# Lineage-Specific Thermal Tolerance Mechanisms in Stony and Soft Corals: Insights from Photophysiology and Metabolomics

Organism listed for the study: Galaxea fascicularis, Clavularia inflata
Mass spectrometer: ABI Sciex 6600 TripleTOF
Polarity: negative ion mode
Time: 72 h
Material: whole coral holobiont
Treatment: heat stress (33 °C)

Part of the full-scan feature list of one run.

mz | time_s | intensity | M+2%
108.020 | 191 | 5.3e6 | -
115.051 | 191 | 2.8e6 | -
192.959 | 191 | 2.6e6 | -
134.036 | 191 | 2.1e6 | -
159.845 | 191 | 8.8e5 | -
138.031 | 191 | 8.6e5 | -
123.902 | 191 | 7.7e5 | -
170.047 | 191 | 7.5e5 | -
165.837 | 191 | 7.3e5 | -
167.837 | 191 | 6.3e5 | -
252.952 | 191 | 6.2e5 | -
185.047 | 191 | 5.5e5 | -
294.941 | 191 | 5.2e5 | -
176.035 | 191 | 4.9e5 | -
568.399 | 192 | 8.6e6 | 7
93.009 | 192 | 8.1e6 | -
551.383 | 192 | 3.4e6 | -
544.354 | 192 | 3.2e6 | -
113.036 | 192 | 2.6e6 | -
514.294 | 192 | 1.7e6 | -
71.279 | 192 | 6.5e5 | -
173.083 | 192 | 4.9e5 | -
155.866 | 192 | 4.8e5 | -
627.488 | 192 | 2.5e6 | -
524.279 | 192 | 8.5e5 | -
747.360 | 192 | 8.0e5 | -
476.351 | 192 | 6.9e5 | -
783.337 | 192 | 6.8e5 | -
580.399 | 192 | 6.7e5 | -
506.362 | 192 | 6.6e5 | -
480.311 | 192 | 6.6e5 | -
179.071 | 192 | 5.9e5 | -
136.023 | 192 | 5.1e5 | -
699.458 | 192 | 4.9e5 | -
100.004 | 193 | 2.1e6 | -
169.062 | 193 | 1.6e6 | -
118.965 | 193 | 1.6e6 | -
462.336 | 193 | 7.7e5 | -
506.326 | 193 | 7.2e5 | -
193.000 | 193 | 6.1e5 | -
103.030 | 193 | 4.9e5 | -
124.015 | 193 | 4.9e5 | -
636.376 | 193 | 4.8e5 | -
562.339 | 193 | 4.8e5 | -
480.346 | 194 | 3.0e6 | -
554.383 | 194 | 1.7e6 | -
156.057 | 194 | 8.4e5 | -
537.368 | 194 | 6.4e5 | -
161.036 | 194 | 6.1e5 | -
721.344 | 194 | 5.8e5 | -
146.036 | 194 | 5.2e5 | -
135.020 | 194 | 6.0e6 | -
229.003 | 194 | 1.7e6 | -
167.036 | 194 | 1.0e6 | -
975.488 | 194 | 6.7e5 | 44
196.010 | 194 | 6.6e5 | -
159.966 | 194 | 6.2e5 | -
304.236 | 194 | 4.8e5 | -
448.320 | 195 | 9.4e6 | -
213.026 | 195 | 2.1e6 | -
192.030 | 195 | 2.1e6 | -
107.025 | 195 | 1.7e6 | -
142.041 | 195 | 1.0e6 | -
939.511 | 195 | 9.4e5 | -
283.264 | 195 | 8.5e5 | -
120.031 | 195 | 6.2e5 | -
478.294 | 196 | 1.9e6 | -
540.368 | 196 | 1.8e6 | -
115.030 | 196 | 8.9e5 | -
160.052 | 196 | 5.4e5 | -
115.007 | 196 | 5.2e5 | -
372.107 | 196 | 8.2e5 | -
164.047 | 196 | 6.8e5 | -
434.304 | 196 | 6.4e5 | -
255.822 | 196 | 5.3e5 | -
73.041 | 197 | 1.0e6 | -
119.947 | 197 | 5.2e5 | -
452.279 | 198 | 1.7e6 | -
174.043 | 198 | 8.5e5 | -
439.391 | 198 | 8.0e5 | -
140.047 | 198 | 6.0e5 | -
257.819 | 198 | 5.6e5 | -
681.408 | 198 | 5.5e5 | -
129.970 | 198 | 4.8e5 | -
425.375 | 199 | 6.1e6 | -
671.514 | 199 | 3.4e6 | -
452.315 | 199 | 2.5e6 | -
120.057 | 199 | 2.3e6 | -
143.071 | 199 | 8.6e5 | -
208.000 | 199 | 6.6e5 | -
72.009 | 199 | 6.6e5 | -
133.016 | 199 | 5.9e5 | -
126.971 | 200 | 7.3e6 | -
110.036 | 200 | 7.0e6 | -
116.025 | 200 | 6.0e6 | -
205.000 | 200 | 3.4e6 | -
122.000 | 200 | 1.8e6 | -
211.995 | 200 | 8.9e5 | -
168.005 | 200 | 5.9e5 | -
216.998 | 200 | 4.8e5 | -
657.498 | 200 | 9.3e6 | 10
303.233 | 200 | 2.8e6 | -
301.217 | 200 | 9.9e5 | -
279.233 | 200 | 6.3e5 | -
334.970 | 200 | 5.5e5 | -
87.020 | 201 | 5.9e6 | -
411.359 | 201 | 2.7e6 | -
438.299 | 201 | 1.5e6 | -
145.052 | 201 | 8.4e5 | -
159.068 | 201 | 5.8e5 | -
653.376 | 202 | 1.3e6 | -
643.483 | 202 | 1.1e6 | -
86.001 | 202 | 7.9e5 | -
119.976 | 202 | 5.4e5 | -
158.036 | 202 | 5.3e5 | -
80.002 | 202 | 5.1e5 | -
83.027 | 202 | 5.0e5 | -
689.353 | 202 | 4.9e5 | -
132.057 | 202 | 8.9e5 | -
73.029 | 202 | 7.8e5 | -
183.067 | 202 | 5.9e5 | -
397.344 | 203 | 6.1e6 | -
232.971 | 203 | 6.6e5 | -
199.010 | 204 | 6.3e5 | -
317.019 | 204 | 5.8e5 | -
494.222 | 204 | 1.4e6 | -
186.978 | 204 | 1.1e6 | -
292.961 | 204 | 1.1e6 | -
301.042 | 204 | 1.1e6 | -
281.028 | 204 | 9.9e5 | -
257.015 | 204 | 8.3e5 | -
213.997 | 204 | 6.2e5 | -
272.993 | 204 | 5.8e5 | -
155.020 | 204 | 5.4e5 | -
948.610 | 204 | 5.2e5 | -
907.571 | 205 | 2.3e6 | 16
317.078 | 205 | 6.6e5 | -
186.079 | 205 | 5.5e5 | -
966.644 | 205 | 5.3e5 | -
383.328 | 205 | 5.0e5 | -
79.030 | 206 | 7.2e6 | -
116.025 | 206 | 5.9e6 | -
893.555 | 206 | 7.5e5 | -
183.042 | 206 | 5.7e5 | -
110.036 | 206 | 7.0e6 | -
117.021 | 206 | 2.0e6 | -
879.539 | 206 | 1.7e6 | -
125.036 | 206 | 6.7e5 | -
450.336 | 207 | 4.6e6 | -
109.041 | 207 | 2.7e6 | -
229.181 | 207 | 8.0e5 | -
92.033 | 207 | 7.2e5 | -
230.024 | 208 | 1.0e6 | -
436.320 | 208 | 8.7e5 | -
226.084 | 210 | 6.9e5 | -
93.046 | 210 | 4.9e5 | -
89.014 | 210 | 3.4e6 | -
453.265 | 210 | 2.5e6 | -
259.013 | 210 | 2.1e6 | -
737.459 | 210 | 1.1e6 | -
421.239 | 210 | 1.0e6 | -
725.376 | 210 | 9.8e5 | -
912.605 | 211 | 1.6e6 | -
107.044 | 211 | 7.3e5 | -
672.413 | 211 | 5.8e5 | -
124.052 | 212 | 3.0e6 | -
94.981 | 212 | 2.7e6 | -
79.030 | 212 | 7.1e6 | -
103.015 | 212 | 3.0e6 | -
97.041 | 212 | 1.6e6 | -
126.905 | 212 | 5.4e5 | -
79.957 | 213 | 2.0e6 | -
198.078 | 213 | 4.8e5 | -
94.981 | 214 | 8.6e6 | -
116.025 | 214 | 5.4e6 | -
236.992 | 214 | 4.0e6 | 17
332.993 | 214 | 1.6e6 | -
699.360 | 214 | 1.5e6 | -
136.991 | 214 | 1.5e6 | -
212.948 | 214 | 1.5e6 | -
156.001 | 214 | 1.2e6 | -
252.970 | 214 | 1.1e6 | -
264.036 | 214 | 8.1e5 | -
214.945 | 214 | 6.6e5 | -
394.981 | 214 | 5.7e5 | -
159.906 | 214 | 5.0e5 | -
98.025 | 214 | 2.8e6 | -
103.015 | 214 | 2.7e6 | -
332.981 | 214 | 7.5e5 | -
78.035 | 214 | 6.5e5 | -
120.031 | 214 | 5.8e5 | -
280.014 | 214 | 5.5e5 | -
82.041 | 215 | 5.6e6 | -
677.375 | 215 | 9.6e5 | -
155.911 | 216 | 3.5e6 | -
128.892 | 216 | 2.5e6 | 95
182.930 | 216 | 2.5e6 | -
157.908 | 216 | 2.0e6 | -
469.401 | 216 | 1.7e6 | -
132.886 | 216 | 1.2e6 | -
